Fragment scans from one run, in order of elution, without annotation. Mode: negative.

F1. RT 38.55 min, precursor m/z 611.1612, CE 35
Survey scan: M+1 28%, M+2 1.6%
{"data": [[579.2032, 999], [567.1871, 781], [580.2228, 536], [425.1494, 488], [593.2307, 397], [568.2388, 294], [461.1995, 290], [443.1982, 283], [426.2474, 175], [399.2610, 156], [594.2257, 121], [462.2937, 85], [444.2691, 66], [263.2330, 46]]}

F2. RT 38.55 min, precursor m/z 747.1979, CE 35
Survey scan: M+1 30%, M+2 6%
{"data": [[704.2516, 999], [542.1582, 31]]}

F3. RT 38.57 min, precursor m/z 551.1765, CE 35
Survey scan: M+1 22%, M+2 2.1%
{"data": [[390.1023, 999], [193.0926, 658], [389.1133, 405], [194.0809, 340], [195.0920, 74], [196.1422, 65], [342.2606, 53], [534.2022, 50], [177.9872, 47], [179.0817, 41], [367.9874, 27], [341.4081, 27], [165.0081, 24]]}

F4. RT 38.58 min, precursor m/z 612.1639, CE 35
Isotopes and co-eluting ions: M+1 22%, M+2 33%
{"data": [[579.2542, 999], [567.2711, 734], [425.1430, 475], [593.1714, 372], [461.1921, 329], [580.2805, 291], [443.2065, 236], [568.2753, 217], [399.2902, 125], [426.2864, 113], [594.2596, 96], [462.2726, 74], [444.3295, 42], [400.2578, 41]]}

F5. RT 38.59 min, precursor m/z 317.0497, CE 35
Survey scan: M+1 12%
{"data": [[122.9536, 999], [193.1147, 81], [120.9365, 74], [299.1637, 63]]}

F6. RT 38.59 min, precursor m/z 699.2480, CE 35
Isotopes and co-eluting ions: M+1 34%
{"data": [[361.2275, 999], [347.2544, 272], [681.2332, 163], [337.2065, 81], [667.4093, 39], [637.3268, 28], [623.2472, 28], [491.2529, 26], [655.4388, 22]]}

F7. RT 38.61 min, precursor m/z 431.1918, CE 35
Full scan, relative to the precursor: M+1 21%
{"data": [[179.0042, 999], [224.9853, 428], [269.1496, 249], [385.1719, 133], [161.0134, 117], [143.0015, 114], [355.0907, 45], [350.1614, 29], [265.1969, 26], [267.9560, 26], [354.4075, 22], [223.2728, 21], [384.4331, 21], [386.1472, 21]]}

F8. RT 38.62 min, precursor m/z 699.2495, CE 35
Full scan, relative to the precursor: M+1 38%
{"data": [[361.2297, 999], [347.1976, 330], [681.3489, 140], [667.3743, 53], [509.3598, 42], [337.1876, 40], [623.3774, 35], [345.9487, 32]]}

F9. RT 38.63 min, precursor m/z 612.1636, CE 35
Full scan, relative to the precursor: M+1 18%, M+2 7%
{"data": [[579.1928, 999], [567.2253, 893], [425.1999, 574], [580.2241, 423], [593.1740, 401], [461.2646, 388], [443.1530, 301], [568.3417, 248], [399.1990, 198], [426.2704, 142], [594.2814, 100], [462.2828, 90], [444.1946, 71], [263.2018, 42]]}

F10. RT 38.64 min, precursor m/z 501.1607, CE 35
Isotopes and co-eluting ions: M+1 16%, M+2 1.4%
{"data": [[178.9174, 999], [262.7793, 861], [221.0940, 660], [381.2608, 588], [177.0544, 500], [456.3371, 412], [243.2336, 328], [201.0454, 319], [158.9979, 275], [423.0607, 233], [455.2602, 171], [457.2858, 144], [338.9942, 134], [483.3395, 127]]}

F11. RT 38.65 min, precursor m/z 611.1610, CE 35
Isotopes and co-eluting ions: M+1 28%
{"data": [[579.2302, 999], [567.1918, 734], [425.1840, 375], [461.2631, 302], [593.2879, 246], [443.3369, 167], [399.1782, 92], [263.2004, 48], [448.0956, 46], [592.4285, 38], [311.2346, 31], [435.3172, 30], [470.3143, 22]]}

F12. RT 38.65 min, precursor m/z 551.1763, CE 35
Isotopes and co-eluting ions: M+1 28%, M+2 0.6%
{"data": [[390.1917, 999], [193.0049, 691], [389.2174, 512], [194.0571, 463], [195.1416, 87], [342.2535, 67], [177.9696, 44], [196.0895, 42], [508.3815, 40], [534.2513, 32], [165.0726, 25], [432.3337, 23], [372.2795, 21], [543.3945, 20]]}

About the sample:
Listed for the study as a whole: Petroselinum crispum, blank sample
MS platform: LTQ-FT (Thermo Fisher Scientific)
Run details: treatment: cultivation shelf grown, 34S labeled; cultivar: Paramount; organism: Petroselinum crispum; tissue: root
Study: LC-MS analysis of parsley
